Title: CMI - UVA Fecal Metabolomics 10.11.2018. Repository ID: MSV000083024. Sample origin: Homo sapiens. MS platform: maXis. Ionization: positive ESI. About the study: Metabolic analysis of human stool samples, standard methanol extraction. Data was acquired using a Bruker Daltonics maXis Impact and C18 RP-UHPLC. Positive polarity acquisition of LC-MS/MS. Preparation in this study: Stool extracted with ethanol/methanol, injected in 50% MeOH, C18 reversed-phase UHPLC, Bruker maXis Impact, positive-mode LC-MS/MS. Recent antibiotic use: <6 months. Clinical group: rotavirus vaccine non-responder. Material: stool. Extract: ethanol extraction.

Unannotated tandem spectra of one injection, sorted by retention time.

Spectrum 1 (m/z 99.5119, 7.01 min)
97.0089 100
88.0045 49
98.0076 35
79.0012 15

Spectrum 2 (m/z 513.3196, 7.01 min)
513.3177 100
85.1009 10
394.3201 7
214.0861 6
155.0742 6
265.1364 6
499.3434 6
139.0754 6
238.8980 6
81.0712 6
121.0628 6
213.0463 6
290.0392 6
169.1044 5
231.1446 5
268.1248 5
409.2828 5
372.7616 5

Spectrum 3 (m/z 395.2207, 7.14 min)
367.1961 100
349.1901 66
116.9836 50
331.1812 43
369.2009 37
351.1812 32
209.0784 32
332.1777 27
170.9974 25
189.0022 25
350.1945 24
174.9933 24
184.9858 23
190.0117 22
333.1707 20
157.0109 19
173.0075 19
146.9937 17

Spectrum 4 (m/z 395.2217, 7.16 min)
367.2050 100
349.1904 96
189.0046 87
331.1816 80
116.9701 46
174.9907 37
203.0203 33
313.1675 33
143.0019 32
153.0205 30
314.1729 30
315.1694 30
368.1994 29
333.1796 27
191.0002 27
139.9998 24
170.9905 23
146.9949 22

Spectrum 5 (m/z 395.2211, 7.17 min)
367.1995 100
369.1940 73
331.1830 57
167.0337 47
174.9920 45
349.1935 41
177.0031 40
185.0098 39
189.0060 33
313.1562 31
158.9875 27
118.9679 26
147.0034 24
227.0623 24
116.9716 21
96.9649 18
333.1732 18
349.1593 18

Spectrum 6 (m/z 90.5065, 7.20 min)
88.0024 100
78.9986 56
83.9967 22
79.9925 20

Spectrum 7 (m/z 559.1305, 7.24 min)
559.1345 100
269.0018 18
145.1062 13
299.0877 12
307.2008 12
225.0638 11
371.0977 11
155.0715 11
372.1017 10
167.1803 9
297.0953 9
176.0891 8
285.0068 8
356.0761 8
364.9442 8
369.2325 8
177.9657 8
167.0329 8

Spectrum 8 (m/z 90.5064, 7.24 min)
88.0036 100
88.5059 65
79.0030 36
89.0052 35
86.5035 33

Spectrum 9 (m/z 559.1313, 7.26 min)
559.1363 100
192.9924 14
225.1833 12
225.0452 11
109.0965 10
197.0815 9
393.0733 9
208.0041 9
278.9951 8
110.9602 8
148.0878 7
300.0525 7
107.0859 7
287.0172 7
299.0674 7
194.0003 7
268.9803 7
282.0547 7

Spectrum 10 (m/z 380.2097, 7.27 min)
189.0087 100
339.1806 82
337.1613 58
357.2007 55
131.0000 47
185.0094 42
203.0225 40
176.9875 39
358.2015 38
199.0286 37
170.9946 36
184.9848 35
339.2319 31
341.1783 27
205.0502 26
209.0829 26
143.0000 26
167.0400 26

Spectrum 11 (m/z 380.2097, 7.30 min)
339.1812 100
337.1712 67
189.0050 55
357.1936 55
199.0285 42
167.0349 39
131.0006 38
198.9989 37
185.0137 36
341.1793 32
176.9824 25
190.9980 25
140.9856 24
157.0155 24
122.9759 23
187.0074 23
340.1784 19
142.9981 19

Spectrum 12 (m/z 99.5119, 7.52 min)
97.0092 100
88.0038 45
92.9999 17
78.9980 14
76.9340 9
89.0014 7
79.9958 6
92.9477 6
75.9422 6
77.9309 5
98.0071 4
81.9242 3
89.9038 3
84.9905 3

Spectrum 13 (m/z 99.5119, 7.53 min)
97.0091 100
88.0038 43
98.0067 12
78.9963 8
96.9841 8
83.9969 7
87.0053 7
89.0013 6
84.0893 4
94.9429 3
97.9519 3

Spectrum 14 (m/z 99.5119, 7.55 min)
97.0099 100
88.0034 55
98.0055 29
78.9964 15
79.9961 12
89.0025 7
86.9392 4

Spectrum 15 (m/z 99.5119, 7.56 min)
97.0094 100
88.0034 30
98.0057 28
83.9965 12
78.9980 5
89.0009 5

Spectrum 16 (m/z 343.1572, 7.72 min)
163.0747 100
105.0319 46
164.0777 28
83.0489 13
106.0350 10
118.9677 9
139.1107 9
283.2688 9
337.0451 9
314.2891 9
236.0265 8
255.0659 8
193.0823 8
258.9239 8
340.9551 8
127.0743 8
143.9563 8
304.0197 8

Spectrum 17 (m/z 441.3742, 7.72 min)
441.3786 100
177.1252 22
163.1151 20
159.1163 18
215.0244 17
231.1802 16
95.0834 14
135.1178 14
213.1632 13
104.0218 12
349.8528 12
439.1939 12
123.0423 12
151.1028 12
137.1034 11
328.9868 11
359.8290 11
188.9336 11

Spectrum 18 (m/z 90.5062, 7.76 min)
88.0029 100
79.0012 39

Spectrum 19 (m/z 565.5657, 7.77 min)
282.2783 100
565.5624 57
310.3133 52
281.2962 40
299.3112 36
311.3246 29
309.3254 22
327.3418 20
283.2837 20
562.4955 18
337.1017 17
109.1018 15
83.0837 13
190.1145 11
255.8198 11
249.1106 10
84.0872 10
118.9662 10

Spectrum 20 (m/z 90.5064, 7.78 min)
88.0030 100
78.9967 77
88.5048 52

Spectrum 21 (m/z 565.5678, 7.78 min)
310.3099 100
282.2803 76
565.5729 54
327.3373 52
281.2955 33
309.3307 32
311.3152 30
299.3068 24
300.2962 15
562.3900 14
525.4105 13
151.1488 13
121.1002 13
337.1118 12
493.7186 11
281.1438 11
563.5053 11
304.7754 9

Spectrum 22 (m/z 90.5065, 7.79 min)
88.0024 100
78.9988 97
88.5038 61

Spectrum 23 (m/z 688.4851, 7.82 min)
505.3335 100
157.1021 94
117.0896 85
389.2590 83
81.0298 82
447.2994 77
679.4589 60
175.1356 59
186.1266 50
621.4196 49
99.0801 46
313.1980 43
101.0996 39
115.0761 38
225.0458 37
686.3384 37
233.1763 36
215.1617 33

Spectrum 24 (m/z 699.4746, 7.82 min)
699.4774 100
697.4141 24
337.1103 10
542.6441 7
362.8156 7
697.3741 7
257.0312 7
447.2688 6
563.3742 6
186.1266 6
125.0316 5
223.0995 5
250.8501 5
445.2722 5
466.2506 5
505.1072 5
163.1290 5
217.9525 5

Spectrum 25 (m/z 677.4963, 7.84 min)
108.0849 100
365.1403 93
175.1333 68
137.1072 50
337.1046 46
117.0892 35
87.0431 27
366.1400 22
115.0730 15
338.1095 12
162.9068 11
223.1002 11
166.1239 10
233.1748 10
248.9555 8
291.2280 8
310.2394 8
588.6334 8

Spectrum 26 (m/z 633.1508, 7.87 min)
633.1520 100
250.9904 12
357.0684 11
224.0727 11
372.0966 9
225.0450 9
301.0604 9
385.7335 8
262.2519 8
123.0825 8
236.0885 8
269.0022 8
209.0139 7
300.8025 7
226.0407 7
297.0939 7
299.0623 7
374.0950 7

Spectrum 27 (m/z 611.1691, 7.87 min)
355.0693 100
223.0665 61
371.1027 57
609.3632 41
356.0667 38
285.0132 26
359.0286 25
91.0594 23
248.9874 22
167.0574 22
207.0289 20
286.0124 19
357.0660 19
267.0028 18
268.9759 17
265.0265 15
373.1079 14
226.0427 12

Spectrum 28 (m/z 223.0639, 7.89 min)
190.9989 100
200.9706 94
223.0620 86
124.0898 77
163.0080 76
166.0871 65
209.0151 63
168.0231 61
89.0590 56
83.9287 55
108.9614 55
207.0272 55
191.0687 49
163.1104 48
215.0175 45
145.1004 44
199.9942 39
162.9688 38

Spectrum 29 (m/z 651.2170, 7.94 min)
337.1060 100
338.1070 23
648.4368 7
233.1803 6
368.3672 4
340.1257 4
139.0763 4
184.9697 4
219.0864 3
311.1390 3
166.1295 3
533.6627 3
184.0670 3
335.6990 3
337.2310 3
147.0764 3
199.1444 3
265.1556 3

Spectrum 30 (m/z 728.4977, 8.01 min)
728.4979 100
87.0425 4
561.3705 4
273.1778 3
399.0064 3
724.9691 3
157.1019 3
684.1846 3
391.1907 3
401.1982 3
290.8215 3
81.0316 3
237.1154 3
469.6673 3
630.9995 3
287.1449 2
725.4583 2
169.1012 2
